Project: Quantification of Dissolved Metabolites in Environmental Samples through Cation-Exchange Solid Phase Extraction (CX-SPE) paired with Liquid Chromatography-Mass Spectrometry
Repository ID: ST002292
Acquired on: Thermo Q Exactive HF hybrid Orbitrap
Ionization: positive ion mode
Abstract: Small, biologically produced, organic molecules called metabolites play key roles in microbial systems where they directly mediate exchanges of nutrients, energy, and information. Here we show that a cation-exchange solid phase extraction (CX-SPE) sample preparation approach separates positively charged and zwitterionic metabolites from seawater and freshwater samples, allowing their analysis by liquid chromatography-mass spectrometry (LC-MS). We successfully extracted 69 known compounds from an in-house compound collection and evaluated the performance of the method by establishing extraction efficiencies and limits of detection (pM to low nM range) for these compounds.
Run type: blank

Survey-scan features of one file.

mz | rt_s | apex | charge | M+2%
211.169 | 100 | 2.9e4 | - | -
200.128 | 100 | 2.9e4 | - | -
165.127 | 100 | 2.7e4 | - | -
143.107 | 100 | 2.6e4 | - | -
187.097 | 100 | 2.5e4 | - | -
220.169 | 100 | 2.4e4 | - | -
141.102 | 100 | 2.3e4 | - | -
180.102 | 101 | 6.7e4 | - | -
97.065 | 101 | 6.0e4 | - | -
296.243 | 101 | 5.7e4 | - | -
111.081 | 101 | 5.0e4 | - | -
216.123 | 101 | 5.0e4 | - | -
281.160 | 101 | 4.6e4 | - | -
358.244 | 101 | 4.4e4 | - | -
105.034 | 101 | 4.3e4 | - | -
151.112 | 101 | 4.1e4 | - | -
169.086 | 101 | 4.0e4 | - | -
295.211 | 101 | 3.3e4 | - | -
287.197 | 101 | 3.2e4 | - | -
141.091 | 101 | 3.2e4 | - | -
268.212 | 101 | 3.1e4 | - | -
232.155 | 101 | 3.0e4 | - | -
218.154 | 101 | 2.4e4 | - | -
210.149 | 101 | 2.1e4 | - | -
181.086 | 101 | 1.9e4 | - | -
279.086 | 102 | 8.8e4 | - | -
180.160 | 102 | 6.0e4 | - | -
198.185 | 102 | 3.4e4 | - | -
182.154 | 102 | 3.1e4 | - | -
161.096 | 102 | 3.1e4 | - | -
243.149 | 102 | 2.3e4 | - | -
282.191 | 103 | 7.1e4 | - | -
107.071 | 103 | 6.4e4 | - | -
220.133 | 103 | 5.2e4 | - | -
157.086 | 103 | 5.2e4 | - | -
215.128 | 103 | 4.6e4 | - | -
139.075 | 103 | 4.1e4 | - | -
133.101 | 103 | 3.9e4 | - | -
180.138 | 103 | 3.4e4 | - | -
284.170 | 103 | 3.3e4 | - | -
200.164 | 103 | 3.0e4 | - | -
273.254 | 103 | 2.6e4 | - | -
314.217 | 104 | 9.2e4 | - | -
150.128 | 104 | 7.5e4 | - | -
202.108 | 104 | 4.4e4 | - | -
227.164 | 104 | 3.9e4 | - | -
169.122 | 104 | 3.8e4 | - | -
191.128 | 104 | 3.7e4 | - | -
273.181 | 104 | 3.6e4 | - | -
281.196 | 104 | 3.5e4 | - | -
162.128 | 104 | 3.0e4 | - | -
302.196 | 104 | 2.9e4 | - | -
315.192 | 104 | 2.4e4 | - | -
244.061 | 104 | 2.1e4 | - | -
260.186 | 105 | 4.4e4 | - | -
130.123 | 106 | 7.9e4 | - | -
240.143 | 106 | 3.5e4 | - | -
170.097 | 106 | 2.4e4 | - | -
172.112 | 106 | 2.1e4 | - | -
191.143 | 106 | 2.1e4 | - | -
237.170 | 107 | 8.0e4 | - | -
106.066 | 107 | 7.5e4 | - | -
109.102 | 107 | 7.5e4 | - | -
193.134 | 107 | 6.9e4 | - | -
197.117 | 107 | 5.5e4 | - | -
179.107 | 107 | 3.5e4 | - | -
154.123 | 107 | 3.4e4 | - | -
228.160 | 107 | 3.3e4 | - | -
179.118 | 107 | 3.1e4 | - | -
223.118 | 107 | 3.1e4 | - | -
120.081 | 107 | 3.0e4 | - | -
288.181 | 107 | 2.6e4 | - | -
284.207 | 107 | 2.6e4 | - | -
176.107 | 107 | 2.3e4 | - | -
174.149 | 108 | 8.9e4 | - | -
251.991 | 108 | 6.9e4 | - | -
179.128 | 108 | 6.8e4 | - | -
384.222 | 108 | 6.4e4 | - | -
476.307 | 108 | 6.3e4 | - | -
155.107 | 108 | 6.0e4 | - | -
265.165 | 108 | 4.8e4 | - | -
252.144 | 108 | 4.7e4 | - | -
107.050 | 108 | 4.5e4 | - | -
194.154 | 108 | 4.3e4 | - | -
301.176 | 108 | 3.9e4 | - | -
166.123 | 108 | 3.0e4 | - | -
402.234 | 108 | 3.0e4 | - | -
297.191 | 108 | 2.9e4 | - | -
339.265 | 108 | 2.9e4 | - | -
126.086 | 108 | 2.8e4 | - | -
279.159 | 108 | 2.4e4 | - | -
151.123 | 108 | 2.3e4 | - | -
391.189 | 108 | 1.9e4 | - | -
172.133 | 109 | 8.0e4 | - | -
226.165 | 109 | 5.4e4 | - | -
168.138 | 109 | 3.7e4 | - | -
162.091 | 109 | 3.4e4 | - | -
152.071 | 109 | 2.7e4 | - | -
167.118 | 109 | 2.6e4 | - | -
260.150 | 109 | 2.0e4 | - | -
268.175 | 110 | 6.8e4 | - | -
148.112 | 110 | 6.4e4 | - | -
212.164 | 110 | 5.5e4 | - | -
286.157 | 110 | 3.3e4 | - | -
300.170 | 110 | 2.5e4 | - | -
136.076 | 111 | 8.5e4 | - | -
179.064 | 111 | 6.1e4 | - | -
358.208 | 111 | 5.4e4 | - | -
267.180 | 111 | 4.7e4 | - | -
184.170 | 111 | 3.6e4 | - | -
464.172 | 111 | 3.2e4 | - | -
371.327 | 111 | 2.3e4 | - | -
223.154 | 112 | 6.9e4 | - | -
371.228 | 112 | 5.9e4 | - | -
154.159 | 112 | 5.0e4 | - | -
355.102 | 112 | 2.7e4 | - | -
490.286 | 112 | 1.9e4 | - | -
182.118 | 113 | 3.8e4 | - | -
141.066 | 113 | 2.0e4 | - | -
314.181 | 114 | 7.6e4 | - | -
128.107 | 114 | 6.9e4 | - | -
134.097 | 114 | 4.4e4 | - | -
182.139 | 114 | 4.2e4 | - | -
298.157 | 114 | 4.0e4 | - | -
156.081 | 114 | 3.6e4 | - | -
139.098 | 114 | 2.7e4 | - | -
134.090 | 114 | 7.7e4 | - | -
201.112 | 114 | 6.9e4 | - | -
133.084 | 114 | 4.0e4 | - | -
259.165 | 114 | 3.8e4 | - | -
196.097 | 114 | 3.1e4 | - | -
396.169 | 114 | 2.9e4 | - | -
302.185 | 114 | 2.2e4 | - | -
120.056 | 114 | 1.7e4 | - | -
246.170 | 115 | 6.0e4 | - | -
152.107 | 115 | 5.1e4 | - | -
218.139 | 115 | 4.3e4 | - | -
128.071 | 115 | 1.9e4 | - | -
158.081 | 116 | 1.9e4 | - | -
235.118 | 117 | 3.8e4 | - | -
340.197 | 117 | 3.5e4 | - | -
253.128 | 117 | 3.1e4 | - | -
366.211 | 117 | 2.4e4 | - | -
328.233 | 118 | 8.0e4 | - | -
179.128 | 118 | 4.6e4 | - | -
163.123 | 118 | 3.9e4 | - | -
615.261 | 118 | 2.7e4 | - | -
100.051 | 118 | 2.2e4 | - | -
226.211 | 118 | 2.1e4 | - | -
170.027 | 118 | 1.9e4 | - | -
82.945 | 118 | 1.7e4 | - | -
192.160 | 119 | 8.3e4 | - | -
125.096 | 119 | 4.0e4 | - | -
141.113 | 119 | 1.7e4 | - | -
143.107 | 120 | 8.6e4 | - | -
252.049 | 120 | 2.5e4 | - | -
536.165 | 120 | 2.3e4 | - | -
210.185 | 120 | 2.2e4 | - | -
150.085 | 120 | 2.0e4 | - | -
151.092 | 121 | 6.3e4 | - | -
137.096 | 121 | 5.5e4 | - | -
540.535 | 121 | 2.7e4 | - | -
67.030 | 121 | 2.6e4 | - | -
185.117 | 121 | 2.5e4 | - | -
137.082 | 121 | 2.4e4 | - | -
354.051 | 121 | 2.2e4 | - | -
296.170 | 122 | 8.2e4 | - | -
198.149 | 122 | 7.8e4 | - | -
343.296 | 122 | 6.7e4 | - | -
261.131 | 122 | 3.7e4 | - | -
91.042 | 122 | 3.0e4 | - | -
438.179 | 122 | 2.6e4 | - | -
248.186 | 122 | 2.5e4 | - | -
246.134 | 122 | 2.4e4 | - | -
372.186 | 122 | 2.4e4 | - | -
287.161 | 122 | 2.3e4 | - | -
147.080 | 122 | 2.2e4 | - | -
318.300 | 122 | 2.1e4 | - | -
214.127 | 122 | 2.0e4 | - | -
155.087 | 122 | 1.5e4 | - | -
297.202 | 123 | 5.2e4 | - | -
274.165 | 123 | 3.4e4 | - | -
146.097 | 123 | 2.7e4 | - | -
139.098 | 123 | 2.3e4 | - | -
318.170 | 123 | 2.3e4 | - | -
251.985 | 123 | 1.8e4 | - | -
101.060 | 123 | 1.8e4 | - | -
209.129 | 124 | 2.2e4 | - | -
289.176 | 124 | 2.1e4 | - | -
251.223 | 124 | 1.7e4 | - | -
254.160 | 125 | 3.4e4 | - | -
296.141 | 125 | 2.7e4 | - | -
147.092 | 125 | 2.7e4 | - | -
436.343 | 125 | 2.3e4 | - | -
493.327 | 125 | 2.0e4 | - | -
109.065 | 125 | 1.8e4 | - | -
164.107 | 126 | 7.3e4 | - | -
191.092 | 126 | 7.2e4 | - | -
238.165 | 126 | 3.8e4 | - | -
475.297 | 126 | 2.7e4 | - | -
